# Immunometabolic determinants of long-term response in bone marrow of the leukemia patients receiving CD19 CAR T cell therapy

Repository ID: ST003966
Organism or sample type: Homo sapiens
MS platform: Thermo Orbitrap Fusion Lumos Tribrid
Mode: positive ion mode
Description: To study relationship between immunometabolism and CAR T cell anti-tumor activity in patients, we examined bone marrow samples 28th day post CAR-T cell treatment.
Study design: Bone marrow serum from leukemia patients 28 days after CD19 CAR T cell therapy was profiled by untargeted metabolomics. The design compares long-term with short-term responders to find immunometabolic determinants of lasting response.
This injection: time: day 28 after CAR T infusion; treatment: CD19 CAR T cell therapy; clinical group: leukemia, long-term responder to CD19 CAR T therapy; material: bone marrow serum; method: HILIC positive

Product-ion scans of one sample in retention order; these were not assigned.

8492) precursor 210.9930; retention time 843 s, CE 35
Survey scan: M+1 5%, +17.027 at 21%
41.0657:42
43.0177:66
51.9918:47
55.0540:100
69.0695:45
81.0444:65
81.0697:73
86.9452:50
92.8808:41
105.0697:47
139.9994:50
150.9456:48

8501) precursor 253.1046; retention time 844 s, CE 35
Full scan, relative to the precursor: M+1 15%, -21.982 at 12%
45.9134:11
48.0651:12
76.8711:14
85.9452:14
86.9453:18
105.9506:12
127.9556:43
128.9557:48
145.9660:58
146.9664:57
163.9762:12
164.9768:28
166.1411:16
171.1176:13
188.9773:37
206.9877:42
238.0803:41
250.9072:13
253.1042:100

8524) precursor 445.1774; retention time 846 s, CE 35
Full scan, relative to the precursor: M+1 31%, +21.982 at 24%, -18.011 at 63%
59.0601:14
60.0554:4
62.0449:2
83.0852:4
91.8613:2
91.9488:2
107.8580:2
126.9395:2
158.8319:3
201.0460:45
219.0567:100
236.7826:3
245.0723:83
258.2640:2
273.0674:7
291.0782:10
304.1298:3
445.1778:15

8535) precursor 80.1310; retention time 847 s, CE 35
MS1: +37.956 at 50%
44.0462:31
51.0317:8
60.0743:23
62.0884:100

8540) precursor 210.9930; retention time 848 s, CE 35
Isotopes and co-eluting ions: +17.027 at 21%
43.0177:97
55.0540:100
57.0697:36
67.0539:62
78.8917:38
88.0043:50
95.0488:49
95.0854:70
122.1139:44
187.8677:52

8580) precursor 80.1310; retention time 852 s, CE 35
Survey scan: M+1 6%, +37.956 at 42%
42.0416:12
44.0462:33
60.0743:25
62.0884:100

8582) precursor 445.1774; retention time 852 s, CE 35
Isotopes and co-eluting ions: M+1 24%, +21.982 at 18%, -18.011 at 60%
59.0601:9
60.0555:2
83.0853:3
83.9659:2
85.9336:2
109.9999:2
174.8751:2
200.1960:2
201.0458:41
215.2041:2
219.0564:100
245.0720:77
263.2958:2
273.0668:6
291.0776:15
381.6579:2
445.1768:17

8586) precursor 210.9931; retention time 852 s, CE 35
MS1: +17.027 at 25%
43.0176:42
55.0540:71
60.0378:32
67.0539:76
81.0696:77
95.0851:100
179.0953:39

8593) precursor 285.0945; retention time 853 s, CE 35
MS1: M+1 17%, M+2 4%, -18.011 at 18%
85.0717:13
224.8772:15
253.0671:33
257.0622:26
268.0908:40
285.0940:100

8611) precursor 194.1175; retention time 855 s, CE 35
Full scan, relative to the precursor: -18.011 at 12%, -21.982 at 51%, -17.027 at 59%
55.0679:37
58.0649:72
134.0595:54
146.0250:31
151.0623:100
166.1760:34
194.1175:57

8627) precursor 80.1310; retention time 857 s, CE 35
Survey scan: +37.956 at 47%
44.0462:30
60.0743:30
62.0884:100

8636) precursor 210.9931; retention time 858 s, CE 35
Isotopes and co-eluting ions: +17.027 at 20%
43.0177:67
51.9506:45
55.0540:100
67.0541:93
69.0695:64
74.0150:51
81.0695:67
95.0852:80
110.9943:47
176.1290:46
195.9271:46

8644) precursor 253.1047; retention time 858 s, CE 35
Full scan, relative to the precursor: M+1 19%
56.9552:11
86.9453:19
92.9062:10
127.9556:33
128.9558:41
132.8668:13
142.8793:12
145.9664:37
146.9664:65
164.9766:16
176.9635:10
179.1769:11
187.9762:26
188.9775:41
206.9882:32
238.0809:34
248.8768:12
253.1041:100

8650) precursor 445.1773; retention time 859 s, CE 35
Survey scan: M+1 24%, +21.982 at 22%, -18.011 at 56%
59.0602:14
83.0853:4
88.9745:2
119.0792:2
126.8850:2
135.0435:2
195.9276:2
201.0461:41
219.0568:100
245.0724:76
273.0670:7
291.0777:14
445.1773:18

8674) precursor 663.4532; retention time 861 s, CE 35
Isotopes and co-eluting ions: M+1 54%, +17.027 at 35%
81.9633:2
107.0089:2
147.1166:3
251.0465:6
307.1098:4
327.0778:58
357.2076:1
383.1401:75
439.1681:3
439.2029:70
495.2653:100
495.3083:3
551.3276:30
607.3903:29
640.7781:2
663.4529:21

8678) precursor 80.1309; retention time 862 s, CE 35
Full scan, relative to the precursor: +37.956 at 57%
42.0416:12
44.0461:29
60.0744:25
62.0884:100

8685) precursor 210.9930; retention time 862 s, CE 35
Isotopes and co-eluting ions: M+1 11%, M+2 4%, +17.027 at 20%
43.0176:47
55.0540:100
60.0094:29
61.9786:31
66.9092:35
67.0540:72
69.0696:39
76.9422:33
79.0541:46
81.0696:43
91.0539:47
95.0853:86

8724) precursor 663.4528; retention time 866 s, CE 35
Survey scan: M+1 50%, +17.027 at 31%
116.8768:2
147.1168:3
251.0464:5
258.0965:1
259.0005:1
281.2850:2
307.1098:3
327.0558:3
327.0778:64
363.6692:2
383.1401:73
439.2026:77
495.2222:3
495.2648:100
551.3273:32
597.6407:2
607.3895:29
648.2777:2
663.4526:23

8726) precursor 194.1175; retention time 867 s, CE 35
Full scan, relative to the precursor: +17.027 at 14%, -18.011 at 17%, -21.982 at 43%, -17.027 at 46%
58.0648:48
67.8871:32
107.9089:34
134.0598:81
151.0622:100
178.8139:37
194.1170:96

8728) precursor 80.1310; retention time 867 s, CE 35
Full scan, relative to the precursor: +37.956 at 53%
44.0462:27
45.9704:8
52.0204:8
60.0744:18
61.0915:10
62.0884:100
75.8868:9

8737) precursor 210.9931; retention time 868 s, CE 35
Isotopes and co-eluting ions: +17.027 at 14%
43.0177:100
55.0540:92
67.0540:61
81.0695:59
95.0852:89
123.0688:40

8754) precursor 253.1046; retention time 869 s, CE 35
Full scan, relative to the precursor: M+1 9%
52.9973:13
54.9390:13
54.9448:11
54.9831:11
85.9451:16
86.9454:32
88.8750:10
127.9556:22
128.9556:24
145.9662:48
146.9664:63
163.9765:12
164.9770:16
187.9774:16
188.9776:32
205.9870:15
206.9877:41
237.2819:12
238.0804:41
253.1040:100

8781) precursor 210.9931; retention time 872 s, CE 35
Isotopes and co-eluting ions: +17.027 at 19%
43.0177:55
48.9903:36
55.0541:50
60.9381:32
61.9911:29
67.0541:72
69.0698:66
81.0696:59
83.0853:31
93.0698:31
95.0852:100
186.8962:43

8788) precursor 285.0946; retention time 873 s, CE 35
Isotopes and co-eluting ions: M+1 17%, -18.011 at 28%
58.0886:13
59.0916:12
89.0800:12
98.9086:13
157.9110:13
207.9726:13
213.0363:12
230.8495:14
250.8670:12
253.0676:39
257.0617:14
268.0911:38
285.0939:100

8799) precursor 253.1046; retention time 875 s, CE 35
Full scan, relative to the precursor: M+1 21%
45.9408:8
50.9985:9
53.0478:10
77.0153:9
85.9452:14
125.8592:10
127.9556:28
128.9556:37
145.9661:34
146.9663:41
163.9768:18
187.9771:16
188.9775:31
195.1009:11
206.9876:34
211.9935:12
238.0804:35
253.1038:100

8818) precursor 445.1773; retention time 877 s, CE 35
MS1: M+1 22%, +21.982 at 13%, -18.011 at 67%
59.0603:9
81.0700:2
83.0853:5
121.0062:2
124.0477:2
128.1722:2
164.0252:2
193.9081:2
201.0460:48
219.0567:100
220.0599:2
241.2336:2
245.0723:81
273.0677:6
291.0778:16
308.1467:2
330.8596:2
445.1767:16

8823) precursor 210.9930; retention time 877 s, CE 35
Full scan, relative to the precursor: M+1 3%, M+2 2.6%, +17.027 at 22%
43.0177:76
46.0600:39
55.0540:100
67.0540:98
69.0698:41
81.0697:68
92.9235:40
95.0852:97
120.8917:52
136.1581:42

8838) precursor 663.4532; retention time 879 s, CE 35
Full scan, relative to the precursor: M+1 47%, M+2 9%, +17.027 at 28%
69.9822:1
74.0232:1
147.1168:3
158.8016:2
198.0652:2
215.9071:1
223.8936:1
248.0417:1
251.0463:5
280.9056:1
295.9175:1
300.2158:2
307.1091:3
327.0777:64
383.1401:79
439.2027:84
495.2651:100
534.0157:2
551.2822:3
551.3277:33
607.3904:33
663.4520:22

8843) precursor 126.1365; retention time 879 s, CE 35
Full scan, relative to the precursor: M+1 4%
41.0384:83
42.0338:34
57.0695:36
61.0918:50
62.0884:100
66.9460:26
69.0333:66
69.0444:80
70.0478:52
71.9174:27
90.8742:27
110.0790:51
111.0867:55

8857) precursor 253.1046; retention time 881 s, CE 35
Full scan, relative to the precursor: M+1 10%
85.9450:12
86.9453:22
127.9555:30
128.9557:41
145.9663:41
146.9664:70
152.0374:9
163.9764:15
164.9767:23
170.9379:8
187.9768:14
188.9775:41
206.9877:35
238.0805:20
253.1039:100

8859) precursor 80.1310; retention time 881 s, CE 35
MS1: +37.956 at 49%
44.0462:28
60.0744:25
61.0915:12
62.0884:100
64.0399:10
65.9557:11

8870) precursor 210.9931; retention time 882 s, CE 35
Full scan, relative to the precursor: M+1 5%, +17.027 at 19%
54.9102:30
55.0541:61
67.0539:91
73.0137:32
81.0696:49
95.0852:100
101.0543:32

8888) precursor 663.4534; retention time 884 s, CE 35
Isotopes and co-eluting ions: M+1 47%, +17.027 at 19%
147.1165:3
251.0456:5
307.1088:4
327.0775:67
330.7922:2
383.1399:88
384.7630:2
413.2558:2
439.2025:83
495.2648:100
509.0575:2
551.3272:33
607.3901:37
663.4523:27

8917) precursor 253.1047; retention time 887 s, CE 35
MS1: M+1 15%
61.9462:9
65.0457:11
85.9451:25
86.9453:24
102.9616:10
127.9554:37
128.9557:63
145.9661:59
146.9663:69
151.9703:11
163.9771:15
164.9769:20
169.9825:13
187.9764:13
188.9775:45
205.9870:16
206.9882:30
230.7847:10
238.0804:41
250.2068:10
253.1041:100

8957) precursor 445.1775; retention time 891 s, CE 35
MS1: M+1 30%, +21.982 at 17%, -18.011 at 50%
59.0601:9
74.9908:2
79.0492:2
83.0854:3
140.0718:2
159.9720:2
192.2421:2
201.0459:45
203.0614:2
219.0566:100
219.2405:2
243.9790:2
245.0721:87
245.2244:2
267.0828:2
273.0673:7
291.0779:17
412.3144:2
445.1764:18

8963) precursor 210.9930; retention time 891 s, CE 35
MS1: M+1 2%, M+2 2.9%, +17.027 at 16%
43.0177:57
55.0541:100
57.0696:49
67.0539:64
71.9745:39
81.0696:71
85.0944:34
92.8757:39
95.0851:69
97.1005:47
109.1008:63
138.0889:35
145.0427:38
151.0226:35
151.1648:42
164.8675:38

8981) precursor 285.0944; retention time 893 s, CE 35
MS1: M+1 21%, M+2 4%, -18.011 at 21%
68.9436:12
118.9229:11
159.9176:12
187.8046:12
192.0906:12
213.0366:18
241.0674:29
253.0672:40
257.0624:35
267.0836:13
268.0914:38
285.0937:100

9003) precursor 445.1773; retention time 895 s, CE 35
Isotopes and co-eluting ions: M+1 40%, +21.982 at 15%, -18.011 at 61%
57.0695:2
59.0601:9
83.0852:5
104.0828:1
129.9189:2
147.8570:2
201.0458:44
203.0610:2
219.0565:100
220.0605:2
234.7666:2
245.0720:84
273.0669:9
291.0775:15
445.1768:17

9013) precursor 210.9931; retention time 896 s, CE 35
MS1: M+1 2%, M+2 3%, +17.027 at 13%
43.0177:55
50.9707:28
55.0540:38
59.0489:36
67.0540:95
69.0696:46
81.0695:67
93.0697:45
95.0595:33
95.0852:100
109.1010:51
114.0307:32
121.9399:32
136.9058:32
158.8042:33

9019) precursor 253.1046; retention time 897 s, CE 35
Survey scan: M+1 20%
59.0490:12
64.9957:9
69.0271:9
85.9452:21
86.9453:19
119.9795:11
127.8495:9
127.9555:32
128.9555:61
145.9661:42
146.9662:80
163.9768:14
164.9768:27
187.9767:26
188.9772:42
191.7726:11
205.9869:16
206.9876:38
211.9932:17
238.0807:34
253.1039:100

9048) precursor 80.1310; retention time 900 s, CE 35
42.0417:11
42.9147:13
44.0463:30
44.9666:12
60.0743:24
62.0884:100

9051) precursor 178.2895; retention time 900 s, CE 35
51.9154:69
55.9116:70
87.0278:76
98.0620:73
110.0710:89
136.0866:74
137.0815:100
159.8882:73

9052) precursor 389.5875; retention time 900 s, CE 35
132.8441:94
231.2804:93
339.6506:95
354.2650:100

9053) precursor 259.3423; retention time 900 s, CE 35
45.6352:9
47.6559:9
50.4937:11
50.7253:28
51.3346:9
52.2468:9
52.8498:9
54.8733:10
57.0521:9
63.6646:8
66.6003:8
68.3461:8
77.6168:8
87.2489:8
97.6034:9
178.2892:100
207.4912:10

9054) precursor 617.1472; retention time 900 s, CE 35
67.9377:100
102.0769:81
278.7973:80
306.0777:74
576.5401:82
